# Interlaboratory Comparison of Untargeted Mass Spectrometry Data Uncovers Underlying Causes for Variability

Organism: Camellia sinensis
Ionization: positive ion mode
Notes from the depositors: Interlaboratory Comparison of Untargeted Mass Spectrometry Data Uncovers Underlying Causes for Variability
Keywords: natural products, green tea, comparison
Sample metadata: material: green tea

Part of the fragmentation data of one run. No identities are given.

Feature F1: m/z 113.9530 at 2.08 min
51.022 (4), 58.064 (5), 59.077 (8), 65.038 (13), 68.998 (13), 72.936 (100), 74.013 (5), 77.041 (14), 84.047 (16), 85.046 (17), 85.057 (9), 89.039 (7), 98.982 (4), 100.078 (7)

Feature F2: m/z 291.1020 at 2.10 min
123.045 (44), 139.040 (100), 140.043 (8), 147.045 (17), 165.055 (21), 207.066 (14)

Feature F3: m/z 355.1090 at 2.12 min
103.040 (40), 112.074 (45), 112.082 (24), 123.047 (54), 127.043 (23), 139.041 (100), 151.045 (25), 153.018 (64), 153.034 (27), 156.078 (37), 163.042 (49), 165.054 (28), 172.104 (23), 192.100 (23), 193.050 (54), 203.040 (25), 206.022 (26), 211.997 (23), 229.095 (36), 232.007 (47), 273.940 (28), 311.053 (32), 314.992 (85), 315.964 (43), 316.004 (27), 317.001 (24), 317.023 (29), 326.065 (25)

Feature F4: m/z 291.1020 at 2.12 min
123.045 (41), 139.040 (100), 140.043 (9), 147.045 (14), 165.056 (19), 207.066 (14)

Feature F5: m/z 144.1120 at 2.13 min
71.050 (13), 84.045 (23), 84.081 (31), 91.056 (5), 102.014 (5), 112.076 (100), 113.080 (7), 119.050 (10)

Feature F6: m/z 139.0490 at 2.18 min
69.045 (21), 83.061 (28), 109.040 (13), 110.072 (100), 111.056 (6), 111.075 (10), 123.044 (21)

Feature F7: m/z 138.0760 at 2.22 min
69.046 (13), 83.061 (21), 94.029 (11), 98.962 (10), 109.040 (13), 110.072 (100), 111.056 (7), 111.075 (6), 122.026 (16), 123.044 (20)

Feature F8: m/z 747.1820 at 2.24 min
123.045 (6), 127.040 (14), 135.044 (8), 139.040 (37), 151.040 (18), 163.040 (13), 179.034 (5), 247.060 (38), 259.060 (9), 261.076 (8), 271.060 (15), 275.056 (13), 287.056 (23), 289.071 (100), 290.075 (16), 301.071 (25), 305.066 (19), 317.065 (6), 409.092 (28), 410.096 (7), 425.086 (17), 426.090 (5), 427.103 (26), 428.106 (6), 443.097 (7), 459.091 (5), 579.115 (6), 595.107 (11)

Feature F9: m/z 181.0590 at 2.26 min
95.974 (7), 97.970 (100), 98.964 (14), 98.976 (11), 99.966 (5), 100.932 (9), 100.956 (5), 113.965 (5), 141.959 (40), 165.018 (12), 181.062 (12)

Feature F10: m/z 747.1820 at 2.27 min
123.045 (34), 127.040 (41), 139.039 (27), 151.039 (19), 179.035 (25), 247.061 (8), 263.055 (25), 273.076 (19), 275.055 (45), 276.058 (8), 277.069 (8), 287.055 (100), 288.059 (15), 289.070 (28), 299.055 (21), 305.066 (70), 306.069 (12), 317.066 (49), 318.070 (8), 409.090 (30), 425.086 (72), 426.090 (18), 427.099 (13), 443.097 (67), 444.100 (17), 577.135 (8), 579.113 (21), 580.118 (8)

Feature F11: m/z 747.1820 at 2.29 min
123.045 (28), 127.040 (40), 139.040 (23), 151.040 (16), 155.036 (7), 179.035 (23), 263.055 (16), 273.076 (18), 275.055 (39), 287.055 (100), 288.060 (18), 289.071 (21), 299.054 (22), 305.066 (60), 306.067 (13), 317.065 (37), 318.069 (10), 409.090 (23), 410.096 (8), 425.087 (64), 426.090 (18), 427.100 (11), 443.097 (54), 444.102 (14), 455.098 (9), 577.130 (8), 579.114 (24), 580.115 (7)

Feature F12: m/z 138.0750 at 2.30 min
65.038 (10), 69.045 (24), 76.999 (6), 80.974 (12), 83.050 (7), 83.060 (29), 93.035 (8), 95.015 (4), 95.086 (4), 96.958 (4), 96.965 (7), 97.037 (5), 97.971 (15), 98.962 (72), 98.984 (51), 100.958 (15), 109.041 (12), 110.072 (100), 111.046 (33), 111.072 (8), 121.029 (9), 121.974 (4), 122.016 (14), 122.034 (5), 123.045 (16)

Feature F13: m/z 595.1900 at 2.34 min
139.039 (68), 147.044 (27), 153.019 (13), 247.060 (14), 287.051 (14), 325.070 (14), 341.984 (18), 379.087 (21), 385.973 (18), 407.077 (13), 409.090 (36), 425.096 (25), 427.103 (36), 439.103 (27), 457.113 (100), 458.117 (31), 475.117 (30), 481.115 (19), 499.124 (15), 511.122 (26), 523.126 (17), 529.136 (14), 541.137 (18), 559.126 (15), 559.154 (22), 577.146 (17), 577.170 (17), 578.159 (14)

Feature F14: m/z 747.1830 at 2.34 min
123.045 (21), 127.039 (46), 139.040 (70), 147.043 (22), 151.040 (28), 153.019 (13), 163.041 (12), 247.061 (50), 263.055 (19), 271.059 (21), 275.058 (41), 287.054 (63), 288.058 (15), 289.071 (100), 290.080 (19), 299.054 (19), 301.072 (55), 305.064 (39), 317.065 (37), 409.090 (75), 425.087 (68), 426.089 (23), 427.102 (46), 443.097 (49), 459.093 (16), 559.123 (15), 579.115 (29), 595.111 (22)

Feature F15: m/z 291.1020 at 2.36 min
123.045 (46), 139.040 (100), 140.043 (8), 147.045 (16), 165.056 (22), 207.066 (15)

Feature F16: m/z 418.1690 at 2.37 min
139.040 (5), 205.050 (17), 229.050 (4), 250.108 (100), 251.111 (15), 262.108 (18), 274.108 (6), 327.087 (11), 355.082 (8), 400.140 (21), 401.143 (6)

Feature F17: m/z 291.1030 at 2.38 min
123.045 (44), 139.040 (100), 139.075 (5), 140.043 (8), 147.045 (15), 165.056 (21), 207.066 (14)

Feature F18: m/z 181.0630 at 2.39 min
56.942 (5), 93.036 (4), 95.973 (7), 97.970 (100), 98.963 (21), 100.932 (11), 107.051 (4), 113.965 (6), 123.046 (4), 135.044 (16), 139.039 (21), 140.043 (5), 141.960 (27), 142.962 (6), 145.029 (6), 151.040 (7), 153.056 (14), 157.065 (5), 163.040 (40), 164.043 (7)

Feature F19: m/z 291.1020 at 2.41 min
123.045 (41), 139.040 (100), 140.044 (11), 147.046 (17), 165.055 (22), 207.065 (17)

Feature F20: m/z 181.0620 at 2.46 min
56.941 (4), 95.974 (7), 97.970 (100), 98.963 (12), 100.934 (7), 100.956 (5), 113.965 (8), 141.960 (37), 163.041 (9), 165.019 (14), 166.048 (4)

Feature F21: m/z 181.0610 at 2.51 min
95.974 (8), 97.970 (100), 98.962 (16), 98.973 (6), 100.956 (6), 113.964 (5), 139.041 (7), 141.959 (33), 163.040 (25), 165.017 (6)

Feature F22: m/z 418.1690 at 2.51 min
205.050 (15), 250.108 (100), 250.155 (5), 251.111 (15), 262.108 (10), 327.087 (5), 400.140 (14)

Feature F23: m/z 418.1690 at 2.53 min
205.050 (15), 250.108 (100), 251.112 (16), 262.108 (10), 327.088 (6), 355.082 (4), 400.140 (15)

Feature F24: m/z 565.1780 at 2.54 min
325.072 (10), 355.082 (5), 379.081 (22), 380.084 (6), 391.082 (17), 397.091 (5), 409.092 (64), 410.097 (16), 427.103 (100), 428.108 (23), 433.093 (8), 445.109 (13), 457.111 (12), 463.103 (5), 469.113 (6), 475.122 (10), 481.113 (33), 482.116 (10), 493.113 (13), 499.125 (31), 500.128 (8), 511.124 (70), 512.128 (20), 513.131 (5), 529.134 (46), 530.139 (15), 547.145 (35), 548.148 (11)

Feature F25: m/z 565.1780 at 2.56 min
325.072 (14), 379.081 (29), 380.089 (8), 391.082 (17), 397.091 (18), 409.092 (70), 410.095 (17), 427.103 (100), 428.105 (21), 433.089 (9), 445.114 (15), 451.103 (9), 457.109 (21), 469.112 (15), 475.098 (7), 475.121 (13), 481.112 (39), 482.116 (15), 493.112 (19), 494.117 (6), 499.123 (31), 500.130 (11), 511.123 (75), 512.126 (22), 529.133 (56), 530.137 (20), 547.145 (31), 548.147 (12)

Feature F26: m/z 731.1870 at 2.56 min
123.045 (40), 127.039 (56), 139.039 (41), 151.041 (18), 153.019 (10), 163.039 (23), 247.059 (40), 259.057 (18), 271.062 (37), 272.063 (10), 273.076 (27), 275.056 (44), 287.054 (33), 288.058 (7), 289.071 (99), 290.072 (23), 291.086 (8), 301.070 (49), 409.091 (100), 410.098 (25), 427.103 (47), 428.101 (13), 435.105 (8), 443.096 (17), 543.123 (10), 563.122 (13), 579.114 (20), 580.112 (12)

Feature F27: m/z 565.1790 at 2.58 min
379.081 (43), 391.082 (21), 397.092 (70), 398.096 (17), 409.091 (73), 410.097 (18), 415.101 (28), 421.094 (22), 427.102 (79), 428.105 (21), 433.093 (20), 439.102 (21), 445.111 (61), 451.102 (48), 457.111 (58), 469.114 (74), 470.116 (17), 475.103 (22), 481.113 (59), 482.118 (17), 493.111 (51), 499.124 (59), 511.123 (92), 512.126 (25), 529.135 (100), 530.138 (31), 547.145 (88), 548.148 (28)

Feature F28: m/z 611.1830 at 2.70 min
85.029 (15), 129.054 (5), 139.040 (28), 145.050 (5), 153.021 (11), 163.038 (14), 191.035 (5), 250.106 (26), 262.104 (13), 282.089 (6), 287.055 (8), 289.069 (9), 303.050 (100), 304.054 (20), 305.062 (6), 317.068 (25), 317.081 (8), 395.087 (6), 409.089 (7), 425.092 (9), 445.108 (5), 448.093 (5), 449.116 (17), 570.155 (16), 575.122 (10), 592.146 (5), 593.132 (9), 595.156 (5)

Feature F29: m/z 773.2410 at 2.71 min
85.029 (4), 145.051 (9), 163.062 (4), 303.050 (100), 304.053 (18), 465.103 (10)

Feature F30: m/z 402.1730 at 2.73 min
177.055 (5), 205.050 (20), 250.108 (100), 251.111 (16), 262.108 (16), 274.108 (5), 311.091 (5), 339.086 (4), 384.144 (18), 385.146 (4)

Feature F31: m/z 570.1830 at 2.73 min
205.051 (9), 250.108 (100), 251.112 (16), 262.108 (46), 263.109 (7), 400.138 (19)

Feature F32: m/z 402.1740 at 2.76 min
123.045 (6), 177.054 (7), 205.051 (18), 250.108 (100), 251.112 (18), 262.109 (24), 263.111 (4), 274.109 (7), 311.093 (8), 317.985 (4), 339.089 (7), 361.003 (9), 384.145 (20), 385.151 (6)

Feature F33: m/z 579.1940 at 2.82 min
123.044 (15), 127.039 (20), 139.039 (18), 163.039 (11), 247.062 (13), 271.060 (17), 275.057 (16), 283.061 (10), 287.054 (32), 289.070 (19), 291.086 (20), 299.056 (9), 301.071 (13), 313.071 (31), 337.070 (18), 367.081 (16), 379.075 (8), 397.094 (19), 409.093 (61), 410.097 (16), 411.102 (10), 415.103 (42), 416.107 (7), 427.102 (13), 433.112 (100), 434.115 (28), 435.112 (15), 439.102 (8)

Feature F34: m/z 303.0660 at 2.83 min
111.007 (4), 133.029 (6), 139.039 (14), 153.019 (34), 161.022 (6), 177.056 (6), 179.034 (100), 180.039 (8), 192.995 (24), 203.034 (11), 287.054 (22)

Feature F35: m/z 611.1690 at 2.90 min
123.045 (22), 139.042 (47), 153.018 (19), 181.050 (11), 250.108 (16), 257.968 (8), 262.109 (58), 263.115 (16), 272.077 (8), 284.952 (18), 285.166 (8), 287.053 (9), 289.073 (9), 301.993 (11), 303.051 (100), 304.051 (20), 307.044 (9), 327.088 (10), 327.989 (8), 333.070 (9), 355.084 (30), 400.140 (51), 426.134 (8), 442.106 (8), 465.131 (12), 495.001 (13), 495.999 (8), 571.151 (9)

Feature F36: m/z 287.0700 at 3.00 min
121.032 (5), 123.043 (9), 139.040 (100), 140.043 (4), 151.039 (12), 153.018 (14), 163.039 (14), 165.056 (5), 179.036 (4), 205.050 (9), 231.062 (9), 271.061 (6)

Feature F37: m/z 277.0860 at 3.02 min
139.040 (100), 140.043 (9), 151.039 (8), 163.039 (7), 203.071 (6), 215.071 (5), 231.066 (16), 259.060 (9)

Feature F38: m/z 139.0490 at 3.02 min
60.986 (8), 65.038 (7), 68.997 (6), 80.973 (28), 83.049 (7), 93.034 (12), 95.012 (4), 95.047 (13), 97.034 (10), 97.970 (5), 98.962 (100), 98.985 (93), 99.958 (6), 100.958 (21), 102.012 (86), 110.072 (5), 110.080 (5), 111.046 (35), 115.054 (8), 120.026 (14), 121.029 (29)

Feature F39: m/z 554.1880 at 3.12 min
205.050 (11), 250.107 (100), 251.111 (14), 262.107 (13), 384.143 (12)

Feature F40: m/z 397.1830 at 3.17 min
137.060 (50), 151.077 (12), 161.060 (10), 191.071 (7), 213.089 (16), 225.091 (7), 243.100 (15), 255.101 (10), 273.112 (100), 274.114 (26), 277.101 (9), 307.100 (8), 308.097 (8), 318.051 (12), 335.131 (10), 336.131 (7), 339.965 (16), 340.974 (9), 349.142 (18), 351.120 (21), 354.141 (28), 354.161 (10), 355.151 (20), 357.975 (11), 367.158 (9), 379.154 (22), 380.153 (10), 383.150 (7)

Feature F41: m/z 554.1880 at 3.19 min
123.043 (4), 217.049 (5), 250.108 (25), 251.110 (5), 262.108 (100), 263.110 (16), 311.091 (4), 339.087 (9), 384.143 (26), 385.147 (7)

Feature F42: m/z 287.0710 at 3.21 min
121.028 (9), 123.044 (36), 139.040 (100), 147.045 (25), 149.064 (13), 153.019 (39), 161.060 (8), 163.040 (55), 163.074 (25), 165.054 (10), 165.909 (9), 174.973 (15), 179.035 (10), 195.086 (10), 207.001 (8), 212.081 (8), 223.078 (15), 227.107 (58), 228.114 (12), 231.070 (33), 237.095 (7), 247.958 (7), 249.041 (20), 249.875 (7), 255.105 (30), 256.102 (12), 259.062 (9), 265.084 (7)

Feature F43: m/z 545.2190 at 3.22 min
139.040 (15), 153.019 (7), 177.107 (6), 207.139 (5), 367.080 (8), 368.160 (5), 375.154 (7), 384.063 (6), 385.095 (17), 391.067 (4), 403.101 (100), 409.101 (7), 427.097 (9), 433.111 (4), 459.126 (6), 465.115 (7), 483.135 (5), 495.125 (10), 505.038 (15), 513.135 (11), 528.138 (4), 531.146 (5)

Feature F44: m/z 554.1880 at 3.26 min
205.050 (8), 250.108 (100), 251.111 (15), 262.108 (16), 384.145 (12)

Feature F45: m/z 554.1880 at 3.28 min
205.050 (9), 250.108 (100), 251.111 (15), 262.107 (14), 384.145 (12)

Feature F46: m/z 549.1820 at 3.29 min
85.031 (5), 153.020 (5), 283.060 (8), 313.067 (7), 337.070 (20), 367.081 (48), 368.085 (8), 385.093 (33), 386.097 (8), 403.103 (100), 404.106 (34), 405.106 (5)

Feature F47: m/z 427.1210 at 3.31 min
107.050 (39), 121.029 (15), 137.056 (4), 139.040 (100), 140.044 (8), 151.040 (15), 153.020 (12), 257.086 (6), 259.065 (5), 275.089 (4), 278.137 (5), 289.069 (8), 307.062 (5), 345.008 (6), 349.018 (5), 385.086 (5), 411.072 (5), 413.085 (4), 427.119 (7)

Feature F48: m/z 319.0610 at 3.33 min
83.085 (34), 93.991 (50), 127.039 (34), 137.060 (50), 139.042 (28), 147.040 (38), 151.037 (29), 153.019 (100), 167.038 (54), 179.031 (54), 193.012 (28), 193.066 (32), 202.065 (28), 205.082 (58), 208.964 (51), 237.040 (30), 241.087 (27), 243.068 (55), 252.969 (31), 253.079 (32), 259.052 (58), 259.139 (29), 263.019 (34), 265.066 (61), 273.037 (31), 279.032 (30), 302.053 (63)

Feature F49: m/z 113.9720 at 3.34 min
58.065 (100), 59.073 (10), 72.081 (27), 72.937 (54), 73.976 (13), 74.098 (42), 75.024 (18), 77.031 (21), 77.038 (98), 89.038 (17), 91.056 (19), 92.001 (32), 98.991 (20)

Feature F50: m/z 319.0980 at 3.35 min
98.975 (31), 137.058 (26), 139.042 (100), 151.038 (98), 158.998 (75), 163.042 (36), 168.013 (18), 175.076 (22), 182.055 (22), 183.038 (23), 205.051 (20), 215.095 (27), 221.016 (21), 233.049 (25), 237.003 (21), 257.211 (19), 259.056 (43), 263.059 (42), 273.041 (30), 277.149 (22), 279.010 (18), 279.026 (29), 279.041 (26), 289.087 (24), 290.046 (22), 301.060 (25), 311.130 (19), 319.097 (42)

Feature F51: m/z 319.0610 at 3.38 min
123.045 (13), 139.040 (15), 140.045 (6), 147.047 (10), 151.040 (20), 153.017 (19), 153.028 (6), 163.042 (7), 165.056 (20), 166.062 (10), 167.035 (100), 168.037 (5), 179.030 (12), 181.050 (6), 191.066 (5), 195.976 (5), 197.049 (6), 209.045 (7), 223.120 (6), 235.021 (6), 258.050 (8), 261.054 (6), 273.038 (7), 274.084 (10), 279.048 (5), 284.800 (8), 301.060 (8), 311.129 (6)
